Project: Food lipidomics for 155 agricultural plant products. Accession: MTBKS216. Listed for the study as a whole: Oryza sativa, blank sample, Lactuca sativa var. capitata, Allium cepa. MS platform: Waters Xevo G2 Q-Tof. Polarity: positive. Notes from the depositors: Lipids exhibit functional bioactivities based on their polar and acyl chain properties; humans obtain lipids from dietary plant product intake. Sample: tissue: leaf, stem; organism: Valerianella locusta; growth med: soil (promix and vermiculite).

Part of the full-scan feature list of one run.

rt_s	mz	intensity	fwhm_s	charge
707	118.085	3.1e2	3	-
708	894.540	4.2e2	4	-
708	688.504	4.2e2	2	-
708	893.558	4.0e2	2	-
708	392.294	4.0e2	2	-
709	147.932	1.1e3	35	-
709	690.515	6.4e2	2	-
709	167.038	3.6e2	2	-
710	149.934	9.5e2	5	-
710	188.953	7.9e2	2	-
710	536.438	4.0e2	6	-
710	714.508	7.5e2	6	-
710	759.556	4.6e2	2	-
711	758.562	4.0e2	2	-
711	873.602	2.8e2	2	-
711	149.019	8.3e2	2	-
711	894.559	3.2e2	3	-
712	149.930	9.1e2	5	-
712	716.528	5.4e2	1	-
712	893.541	4.2e2	3	-
712	714.523	3.8e2	2	1
712	188.962	7.2e2	1	-
712	894.501	5.8e2	2	-
712	392.290	4.8e2	4	-
712	714.494	4.8e2	2	-
712	690.502	7.8e2	3	-
712	171.147	5.6e2	1	-
712	177.056	2.6e2	2	-
713	111.090	3.5e2	1	-
713	782.566	3.2e2	2	-
713	759.565	2.7e2	1	-
713	279.161	4.2e2	1	-
713	131.108	2.8e2	2	-
713	427.375	2.8e2	3	-
713	872.582	7.4e2	7	-
713	716.503	4.3e2	2	-
714	118.085	3.7e2	2	-
714	167.034	4.7e2	5	-
715	199.170	2.8e2	2	-
715	171.153	4.3e2	2	-
